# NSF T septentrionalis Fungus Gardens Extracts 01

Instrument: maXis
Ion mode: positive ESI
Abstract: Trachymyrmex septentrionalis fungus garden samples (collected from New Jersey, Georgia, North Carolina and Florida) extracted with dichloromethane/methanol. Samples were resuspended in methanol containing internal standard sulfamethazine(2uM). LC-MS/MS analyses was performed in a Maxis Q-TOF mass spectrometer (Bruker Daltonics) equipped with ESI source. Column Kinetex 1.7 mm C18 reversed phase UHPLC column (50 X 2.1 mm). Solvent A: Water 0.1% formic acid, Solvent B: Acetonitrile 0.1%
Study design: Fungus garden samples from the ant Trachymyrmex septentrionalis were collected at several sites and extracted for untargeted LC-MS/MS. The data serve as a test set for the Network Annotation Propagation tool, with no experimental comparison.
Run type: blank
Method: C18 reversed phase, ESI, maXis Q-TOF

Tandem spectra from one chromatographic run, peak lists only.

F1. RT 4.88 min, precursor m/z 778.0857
345.1938:8 352.9719:8 390.8079:13 444.9173:14 472.8685:10 474.0032:12 484.4862:11 485.1178:8 491.0953:9 492.4946:16 524.1270:10 528.7758:8 559.9637:8 584.7861:8 601.7263:8 607.2432:16 617.9341:10 629.1451:13 631.6838:7 647.8614:8 662.7737:8 666.9777:10 676.9382:9 682.9620:8 693.9910:100 716.9631:13 724.7720:13 766.8435:13

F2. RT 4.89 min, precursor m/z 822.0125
332.9373:8 359.9732:18 363.4359:6 375.8441:13 377.0026:7 393.0588:17 570.8578:6 578.8589:11 586.9617:11 598.9038:8 606.8687:11 628.5768:19 643.9650:10 650.0696:16 655.0244:10 672.0009:9 686.2054:9 688.9727:8 690.0187:19 693.9539:10 711.9547:11 761.0632:12 789.9831:6 822.0164:100

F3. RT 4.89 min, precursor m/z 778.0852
341.9581:8 353.2174:7 374.6995:8 409.9483:10 413.8616:11 414.9178:6 423.8387:6 427.9010:10 449.9581:6 459.6987:9 484.6906:6 520.6628:7 536.8558:7 537.7979:9 539.0620:8 560.8657:6 568.8123:9 576.7800:6 606.8376:8 647.0394:7 663.9868:7 680.7888:9 685.8536:9 693.9965:100 694.2166:7 694.9954:12 706.8019:6 736.0439:6

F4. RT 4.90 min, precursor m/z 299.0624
190.9655:6 207.1058:12 229.9777:12 241.0896:11 248.9849:7 251.1120:10 255.0702:10 264.1158:7 266.8242:14 267.0060:7 280.0931:9 281.0620:34 281.7653:4 282.0493:8 283.0295:29 284.0285:24 287.0119:16 297.0991:18 299.0620:100

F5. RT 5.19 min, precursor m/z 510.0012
229.9916:49 232.0249:60 243.0069:42 274.9947:42 297.1143:42 312.9619:70 337.0600:55 338.2426:36 348.9204:35 360.3679:47 368.9820:58 381.3369:33 387.9795:46 392.9734:32 395.0602:52 395.4708:56 396.9948:40 398.9964:36 404.4893:38 424.4879:100 433.4880:88 433.9405:58 442.4785:37 451.4780:70 455.1776:51 473.2543:32 480.4778:43 507.4904:49

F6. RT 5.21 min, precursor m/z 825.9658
229.0755:3 251.9054:5 275.1557:5 299.1304:3 312.9857:5 333.1005:3 358.9235:3 395.9424:3 407.0508:3 413.2594:4 449.9104:3 451.3641:5 457.0413:5 471.9110:3 487.1029:4 532.4746:5 534.0035:5 553.7542:3 573.1450:3 583.9568:4 693.9335:3 704.8014:4 728.9338:3 728.9880:3 805.4341:3 822.0322:5 822.0826:3 825.9645:100

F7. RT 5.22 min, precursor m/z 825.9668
315.1421:3 338.9562:6 364.9802:4 377.8412:3 404.2591:4 444.7225:3 466.9316:4 510.8865:3 541.0289:3 544.9007:3 554.7954:4 560.8821:4 583.9295:3 594.6970:3 612.0663:3 626.7837:5 635.0140:4 667.7810:3 675.7632:4 788.9570:4 792.4207:3 793.0337:4 814.8439:5 822.0018:3 822.0651:3 823.0158:14 824.0160:6 825.9676:100

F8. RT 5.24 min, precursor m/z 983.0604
309.1512:9 331.9444:6 411.9636:10 442.8000:8 489.8327:7 536.9713:10 558.8132:7 608.8851:7 661.7563:7 675.8546:7 701.0577:11 702.8334:11 718.6697:8 719.0387:7 737.6345:16 744.9174:7 788.8641:7 798.2833:8 811.3105:10 815.7335:8 824.9714:9 883.1097:6 904.9189:7 920.4677:8 922.0065:100 922.1397:7 923.0162:25 944.0073:7

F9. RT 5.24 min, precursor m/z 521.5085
258.9348:18 304.1422:24 325.3562:28 359.0258:22 368.9721:26 382.8520:21 386.9995:23 392.8993:17 395.4807:77 404.4887:25 404.9867:20 414.4719:18 424.4754:100 432.4827:18 433.4810:42 439.9001:21 440.8920:22 441.7914:18 442.4807:25 451.4983:26 467.2944:20 482.7438:19 489.4915:29 498.5888:25 499.1858:22 503.1812:22 504.9796:29 507.4876:30

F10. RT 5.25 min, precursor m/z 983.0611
321.1408:7 376.8895:6 387.7794:8 468.9773:7 508.5064:9 561.1262:5 641.8900:6 644.7866:12 655.9716:5 686.0121:4 714.3063:5 789.9830:6 790.9745:5 804.9798:5 822.8666:7 831.2726:8 835.7758:4 885.9046:4 897.1868:7 922.0071:100 923.0048:40 923.6389:6 925.8606:5 926.0793:6 928.9310:6 930.9227:7 943.9750:5 965.6530:5

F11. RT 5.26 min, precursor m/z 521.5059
186.0292:20 269.1440:60 312.9801:51 318.8671:27 339.9969:79 341.0321:65 357.1510:40 367.8044:38 370.8781:56 370.9762:47 371.0398:53 376.7711:59 377.4626:80 377.9757:100 379.8784:57 387.0656:80 388.0276:42 395.4862:51 413.9106:44 430.8893:49 433.9389:72 452.9533:39 454.9253:41 486.9013:28 504.9395:20 509.8858:45

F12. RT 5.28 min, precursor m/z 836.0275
203.0685:12 243.8688:17 246.9327:14 268.8030:12 341.0008:10 357.2371:11 370.9235:14 545.4631:19 566.2047:13 567.0019:13 585.9514:14 594.9551:12 609.9118:10 619.9034:12 653.8069:11 663.0038:15 678.9509:11 688.7496:13 691.7552:11 701.0299:13 705.7106:11 720.9738:11 721.0960:11 779.9878:12 807.9992:100 809.0650:13 821.4150:13 836.0276:59

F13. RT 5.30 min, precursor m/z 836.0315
191.0372:15 233.0706:10 274.9931:10 337.1897:10 337.8829:10 346.9714:11 396.0253:16 443.8311:10 475.0954:11 483.9906:16 569.2969:10 588.0889:10 592.5058:10 598.8718:12 602.7648:10 646.8596:10 655.9724:10 667.0536:10 672.2073:12 675.9796:10 687.2078:10 700.8181:11 706.1064:11 712.9809:12 738.9943:10 807.9920:100 810.0071:11 836.0365:56

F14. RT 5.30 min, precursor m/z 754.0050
222.9162:10 300.9699:7 300.9999:7 318.8767:8 406.9597:6 428.7617:8 436.9167:6 438.9441:7 447.1091:6 459.1414:7 466.9144:11 526.9810:14 547.0231:6 559.1067:6 561.9359:6 579.9586:8 582.9338:7 600.9951:8 608.9388:7 677.9106:8 700.1480:7 711.9586:100 712.9581:20 713.9474:46 714.0184:9 714.9623:10 718.2635:10 718.9697:6

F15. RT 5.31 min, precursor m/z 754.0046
228.8133:7 346.9380:11 404.4903:8 445.4530:9 450.9136:7 452.1197:5 497.8890:5 500.8727:6 509.7925:6 526.8446:7 533.7872:5 534.9582:5 554.8452:5 557.9980:5 560.9972:5 580.1898:7 581.8223:6 582.9345:6 590.8483:5 591.0295:8 592.7045:5 596.7842:6 662.1151:7 676.9568:8 684.9371:7 711.9521:100 712.9688:11 713.9563:23

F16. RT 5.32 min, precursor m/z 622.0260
219.9722:19 287.9634:12 319.0761:8 337.1981:13 403.0262:14 414.8752:8 432.9785:25 441.3848:7 456.9053:7 470.8779:14 475.9543:8 475.9947:13 478.9660:11 496.0011:10 499.2344:8 499.9311:12 504.9291:17 511.0978:14 536.8984:10 540.0061:20 542.8981:6 543.0380:10 551.0003:8 557.0212:9 559.1558:8 561.0172:15 602.0213:9 622.0281:100

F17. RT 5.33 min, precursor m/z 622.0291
245.0136:5 246.9415:5 267.0964:11 276.9518:10 298.9199:13 337.2034:9 352.9412:12 363.0868:9 377.2185:12 391.1395:8 399.6616:4 402.8776:13 420.9894:8 462.9783:8 470.9086:15 476.0015:29 478.9929:19 496.8438:9 498.5040:10 506.8720:6 539.9982:16 552.0363:7 557.9150:8 558.0126:7 565.2983:8 570.9645:11 583.0182:12 622.0270:100

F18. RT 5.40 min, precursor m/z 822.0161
206.0706:14 322.8620:9 343.9143:6 398.9054:6 433.0375:9 470.8689:10 487.1841:7 488.9951:7 526.9402:7 542.0504:12 552.9678:9 566.1397:8 576.0425:7 576.2060:6 584.9683:9 590.9506:6 594.6807:10 596.0265:9 616.8752:7 630.7834:12 650.8757:9 664.0787:12 693.1287:10 694.9431:6 700.6906:7 716.7484:9 722.6808:6 822.0190:100

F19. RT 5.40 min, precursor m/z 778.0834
206.9031:11 256.9630:9 331.2101:6 344.8873:8 359.0719:11 406.9801:9 413.9661:8 424.8872:7 457.1115:7 525.0125:7 539.4267:7 545.0291:8 555.0697:9 566.9329:6 579.9683:7 582.0277:13 588.9845:13 625.8883:8 626.6630:8 631.2061:7 632.8340:8 634.9328:7 649.0723:7 658.1118:10 677.9769:7 693.9907:100 694.9993:9 736.0676:7

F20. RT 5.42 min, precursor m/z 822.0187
300.1595:17 333.0414:15 434.5257:20 479.7219:14 480.1788:17 498.9974:8 499.9249:12 536.8128:12 544.7631:12 549.0257:14 566.9721:14 576.6992:14 580.8495:9 581.2370:19 581.9481:11 595.0187:20 639.1179:26 661.7586:20 679.8781:9 687.8510:13 721.1836:9 724.9185:15 726.8694:25 734.7701:9 738.9798:15 778.9905:12 817.7818:8 822.0148:100

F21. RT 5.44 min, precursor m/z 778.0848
276.9726:10 307.8692:10 312.9849:12 333.2249:7 371.0306:14 394.1240:11 399.1686:8 408.9057:12 443.0149:10 466.9870:7 478.0247:10 492.7465:8 492.9986:8 507.9547:12 509.0202:8 509.0565:10 510.9447:10 524.9731:14 531.9781:15 596.7971:10 604.9035:8 628.1689:8 693.9993:100 694.1301:9 694.9835:10 719.1241:8 735.9175:9 752.9662:11

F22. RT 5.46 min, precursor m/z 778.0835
218.1152:15 244.8347:13 303.0028:13 319.0399:11 321.0071:12 371.0093:12 394.4253:10 420.4128:15 449.0618:15 449.9787:18 469.1225:8 538.6944:20 572.8661:10 578.9366:11 591.2864:10 599.7975:8 606.9158:10 615.1396:10 617.1119:12 634.7206:14 650.7858:13 677.9579:17 681.8569:11 693.9908:100 694.9928:14 713.0360:12 731.1085:11 742.2709:10

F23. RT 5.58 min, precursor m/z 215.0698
181.0914:55 184.1105:56 185.1116:51 190.0447:68 194.1046:66 200.1326:60 212.0733:43 212.1018:100 213.1135:68

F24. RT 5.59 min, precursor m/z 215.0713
184.1331:17 204.0597:39 207.1075:50 212.1062:100

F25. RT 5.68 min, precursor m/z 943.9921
199.0013:3 305.1561:5 311.0487:5 385.9501:4 424.4751:10 452.4853:7 480.4974:7 489.4948:6 495.9131:5 513.6926:4 559.8122:4 588.3353:3 593.0307:5 602.9387:4 618.8597:4 677.9893:4 690.6850:4 704.7275:5 704.8810:6 727.9594:4 771.0046:6 778.9308:5 813.6345:4 818.8138:4 819.1055:5 863.1030:3 867.1682:4 943.9874:100

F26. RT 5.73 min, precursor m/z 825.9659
211.0674:6 218.9842:5 281.0296:5 386.3006:5 464.7610:3 470.9999:4 485.0681:5 508.9845:4 564.6351:3 572.9691:5 578.8025:3 581.9545:3 586.9001:4 588.9714:5 592.3850:5 592.5027:5 611.0023:3 615.1874:4 655.9693:6 666.9911:3 677.9712:4 682.7604:5 693.9431:3 695.9234:5 728.3578:5 822.0153:17 823.0173:8 825.9673:100

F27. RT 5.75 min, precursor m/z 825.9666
194.8789:3 250.9266:3 359.8429:3 386.9404:5 450.7145:5 462.0761:3 492.8644:3 506.7110:3 523.6947:2 553.0687:3 562.9116:2 587.0133:4 604.7298:5 617.0485:4 653.6354:2 673.9348:3 675.1497:4 678.8015:2 680.9984:3 681.0638:3 689.9842:2 693.9369:5 751.9051:4 777.2488:3 805.3445:4 822.0195:10 822.9916:4 825.9648:100

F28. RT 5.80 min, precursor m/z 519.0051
261.1442:27 323.3020:23 342.9272:32 347.0316:29 355.0683:28 359.2417:26 368.9537:40 371.0280:26 375.4474:34 386.4748:46 395.4771:43 395.9875:39 400.8965:26 409.0790:31 413.2606:31 424.3986:29 424.4790:100 436.8947:24 442.4817:47 446.9579:34 451.4969:30 459.2686:33 472.4750:38 480.4743:24 489.4830:67 498.4939:37 507.4988:67 517.0583:26

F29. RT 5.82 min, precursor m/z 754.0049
185.0146:10 235.2029:9 260.9473:8 275.0312:7 290.9145:10 355.2837:10 362.9898:7 370.2577:8 392.9519:10 400.9521:10 441.2862:7 451.0368:6 522.0323:7 523.0140:8 528.8319:7 564.0355:8 581.9537:9 586.9487:7 589.2004:7 601.0534:8 632.8874:7 638.6736:10 652.9901:7 711.9548:100 712.9661:20 713.6628:6 713.9474:34 715.9539:6

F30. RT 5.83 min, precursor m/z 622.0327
247.0513:11 285.0189:16 307.8992:17 311.0019:11 323.7982:12 351.0312:9 359.0160:11 364.1155:13 370.8131:7 393.9631:10 399.7785:11 402.7125:8 403.0745:14 403.4368:14 406.0995:11 415.9731:7 475.9946:8 505.7932:9 519.0201:10 523.2038:8 524.9808:9 537.0244:9 540.0123:19 541.0062:8 558.0125:37 563.1790:7 571.1058:9 622.0287:100

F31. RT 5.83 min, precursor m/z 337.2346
192.8859:8 221.1341:12 226.0462:9 230.9419:10 233.1161:8 233.1600:7 246.0623:8 247.0650:4 255.1734:9 256.2643:13 276.8614:11 277.0373:5 293.1774:8 297.0327:10 312.1506:7 319.2008:5 322.2112:12 335.2415:10 337.2339:100

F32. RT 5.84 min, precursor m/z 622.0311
228.9011:8 247.9333:9 292.1109:11 308.8174:10 337.2174:8 354.1708:9 410.9666:8 423.0474:13 433.0750:15 435.0161:11 436.9063:6 443.1555:8 446.8224:9 471.1005:10 475.9791:8 477.0245:9 496.9962:11 523.4611:13 524.9903:8 539.0140:8 539.9885:25 540.0592:10 545.9042:7 558.0065:13 600.9783:23 622.0319:100

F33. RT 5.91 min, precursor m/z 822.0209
184.8841:21 230.8488:31 279.1559:39 306.9344:49 383.0508:22 388.1190:24 466.8862:35 481.4973:12 496.7340:28 498.2609:30 510.0233:37 516.7697:33 520.7369:22 575.7913:19 577.0731:29 604.7093:24 620.6050:15 631.9962:15 635.0015:17 683.0403:22 699.0983:15 700.9899:16 715.7002:26 765.1577:13 796.8499:17 803.0468:18 807.0078:22 822.0181:100

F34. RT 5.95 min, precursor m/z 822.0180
199.1814:15 228.9067:15 274.8749:22 384.9345:12 386.9784:18 400.8200:16 422.9033:12 445.8158:13 541.2687:19 563.0214:18 577.0374:16 582.0732:18 583.2471:15 590.9212:11 628.0136:13 632.8235:15 669.1669:18 675.7620:11 676.9163:16 713.0629:13 718.9529:16 725.3630:13 735.1102:13 738.1275:12 756.9827:16 766.8819:23 787.2130:15 822.0176:100

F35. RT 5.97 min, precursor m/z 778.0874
267.9994:15 308.7664:7 361.2036:6 383.3177:8 393.2946:9 414.9499:6 433.1517:8 436.0023:12 452.1798:9 457.9171:9 515.0723:11 523.4663:7 528.8495:9 563.8851:8 578.9600:7 589.8494:7 590.9712:9 594.7172:7 626.8339:9 637.3833:12 664.8990:8 672.9526:9 693.9924:100 694.9938:22 698.2703:13 742.1913:11 755.9725:7 775.9815:6

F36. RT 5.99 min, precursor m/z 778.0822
298.8341:8 328.9220:14 480.6629:8 492.0522:8 513.1785:12 541.0095:6 561.9643:7 592.9990:8 600.9228:7 605.1227:9 608.7259:6 610.9833:8 629.1368:6 636.9825:10 662.9195:9 669.0026:8 670.8484:12 688.9697:7 693.9910:100 695.0020:19 695.2271:8 695.9868:7 700.7059:11 713.0866:9 720.5213:7 725.1080:7 736.0409:9 757.0043:11

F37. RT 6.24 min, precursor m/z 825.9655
325.1603:12 394.0499:8 394.4518:8 509.8589:6 553.4256:11 574.0259:6 575.4976:5 581.9380:7 592.8567:6 598.8107:5 614.6682:6 619.5943:7 621.3574:6 650.9552:8 651.1669:5 668.1199:8 684.9896:10 693.9462:8 723.0076:8 725.1028:8 750.9743:7 756.9962:6 774.0416:5 789.9755:6 790.4684:5 822.0077:21 823.0295:13 825.9600:100

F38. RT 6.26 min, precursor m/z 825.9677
208.9451:5 302.1728:5 456.9070:5 459.9372:5 481.0624:5 512.9400:5 547.0142:5 550.9690:6 557.9189:5 562.6458:5 569.7945:4 596.9749:5 605.8631:5 617.0898:4 635.3785:4 646.0579:4 651.0063:4 682.7681:4 684.0203:6 711.9606:4 731.8873:4 749.8782:5 780.9758:5 816.7742:4 822.0096:11 822.9980:8 824.0446:7 825.9628:100

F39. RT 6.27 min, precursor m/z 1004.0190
299.0562:15 332.1018:11 476.9701:10 489.5052:19 509.0231:12 525.1745:14 540.4957:16 555.5015:17 564.8558:15 572.7440:9 629.9954:15 638.9895:11 642.9108:10 732.4910:13 744.0468:15 766.6938:12 789.6480:11 837.8380:15 849.4985:17 850.6436:11 872.9797:17 892.0529:14 911.3201:17 943.9810:100 944.9879:54 946.0208:12 964.8937:11 995.9564:14

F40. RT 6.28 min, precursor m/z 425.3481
175.1232:9 224.9725:7 229.0686:8 254.0440:6 256.0594:5 257.0668:6 268.2685:5 277.0068:7 292.8946:7 294.2066:6 304.3286:6 311.9630:9 322.3083:11 323.3171:11 332.8141:6 348.2912:7 349.0183:6 356.2223:6 366.2980:34 367.3035:11 369.1424:8 372.2971:8 377.0514:8 387.1522:6 390.3142:8 401.1811:6 408.3299:13 425.3441:100

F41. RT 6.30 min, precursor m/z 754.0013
193.0291:16 206.9487:13 245.0173:18 291.1180:10 296.8320:10 300.9791:16 421.0894:12 425.0196:10 447.9418:13 455.1910:11 460.9517:12 505.0091:10 510.8735:13 512.1826:13 568.0488:14 568.9786:13 586.9082:15 590.2651:10 600.5060:13 606.0319:11 620.0288:10 633.2859:10 637.2548:12 711.9553:100 712.9644:31 713.2235:10 713.9435:35 714.9400:11

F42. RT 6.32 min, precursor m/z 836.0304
197.0490:12 242.0955:15 332.9587:17 349.9151:22 451.9530:10 481.8529:10 512.9861:10 543.9467:12 555.0502:17 580.6163:12 592.5287:11 599.0474:12 636.3454:17 655.0208:11 669.0172:12 673.9800:12 675.9812:11 708.7164:13 721.3041:9 732.9150:14 742.9240:11 760.0638:13 769.0698:11 777.0212:10 808.0055:87 808.9918:15 822.4798:10 836.0378:100

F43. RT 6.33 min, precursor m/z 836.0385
272.8987:15 366.7413:10 383.1621:11 461.2590:7 544.6396:9 557.7969:12 559.2465:10 561.9569:6 565.8132:8 603.6389:9 637.9355:7 649.0052:9 655.3221:12 666.9998:8 669.3291:6 680.7591:6 713.3342:9 720.9939:10 735.1539:17 754.9927:10 786.9677:7 801.9323:8 807.9989:100 808.4228:5 809.0002:33 811.0322:10 821.0612:8 836.0295:78

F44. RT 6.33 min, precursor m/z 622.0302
344.2088:6 358.9046:8 359.0055:11 380.8438:16 387.1086:7 390.9276:6 395.7440:13 398.7399:15 415.9872:12 455.9738:11 462.0263:11 471.8938:8 475.9904:9 478.0034:21 503.2596:11 510.0117:8 511.0966:10 522.9498:9 539.9991:13 549.0560:8 564.0729:8 587.1976:9 606.0284:8 620.1877:5 620.4255:7 622.0259:100

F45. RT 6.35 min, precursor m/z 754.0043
177.9826:12 278.2065:10 289.0256:8 388.8530:7 419.0917:10 432.7037:7 447.9292:8 483.0695:8 485.7098:12 525.8705:12 550.3644:5 559.9821:7 564.8904:7 579.9451:6 596.9418:7 621.9349:7 668.9783:7 669.0360:11 676.7308:6 679.0155:7 694.8102:7 695.8835:7 711.9586:100 712.0751:7 712.9615:17 713.9516:47 717.2819:11 751.4099:8

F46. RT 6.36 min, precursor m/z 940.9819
191.1238:79 277.1296:100 304.8310:85 344.7237:68 365.1388:50 442.4868:90 475.2061:46 476.7878:59 480.4901:80 498.4989:62 540.9425:46 571.1793:71 584.7914:52 612.1271:73 684.9603:51 694.7872:46 699.6290:86 700.4304:80 713.5652:45 722.8503:47 740.6610:48 758.9119:47 805.0734:48 812.0657:45 835.7018:38 859.9587:64 886.9692:68 922.0208:60

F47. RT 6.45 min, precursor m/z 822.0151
405.1855:14 441.2047:9 544.0282:9 545.9622:6 556.9711:7 569.9603:15 586.8280:18 634.6874:7 667.5292:8 674.7923:12 693.9575:8 713.9550:9 717.4658:6 743.0690:9 749.1643:10 758.0172:5 761.0319:7 819.4876:5 822.0195:100

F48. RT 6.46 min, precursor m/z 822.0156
226.0792:9 301.1283:7 306.8888:9 340.9901:11 404.8391:10 437.2117:7 459.0020:8 460.8322:9 514.7588:8 524.8609:8 541.0468:11 568.9445:8 584.0298:7 585.1974:7 605.4948:13 641.0875:10 653.1473:7 656.9353:8 658.9753:8 666.2642:9 688.7404:8 709.8525:10 718.9852:7 767.4714:7 771.0054:6 776.9836:8 798.0855:10 822.0142:100

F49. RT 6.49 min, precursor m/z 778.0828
198.0913:10 198.1274:9 210.1220:9 335.1691:9 341.0459:8 387.3391:13 399.2384:10 421.0354:10 433.9954:10 439.9918:14 464.9437:15 484.0371:10 509.0218:13 514.8593:9 533.0448:11 556.0872:11 559.0511:8 580.8953:10 584.5454:11 626.0974:12 626.8608:9 663.0260:9 693.9919:100 694.9866:16 698.9802:10 701.0307:12 738.1466:9 741.2816:8

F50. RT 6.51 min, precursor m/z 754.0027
193.0088:11 294.8716:11 348.8319:12 357.1482:10 360.7865:17 365.1364:12 384.9557:9 407.1125:16 449.0923:16 466.7236:12 490.7346:9 546.7904:10 548.9711:12 568.8200:16 574.7574:18 582.9659:10 609.0947:11 610.6273:11 629.1937:10 660.4530:11 676.0225:15 689.0256:11 698.9510:12 711.9590:100 712.0208:18 712.9684:19 713.9546:54 714.9421:11

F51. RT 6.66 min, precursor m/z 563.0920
210.8571:13 224.0591:14 231.1257:19 266.9942:9 310.3130:11 310.9119:10 337.1059:11 359.0352:19 387.0040:17 392.7496:9 393.2156:17 396.9874:6 400.9802:12 407.0655:10 411.2498:11 435.2984:9 445.0700:7 453.9393:10 476.9082:17 513.2382:11 515.8022:23 522.9958:11 528.9706:9 548.0446:12 563.0864:100
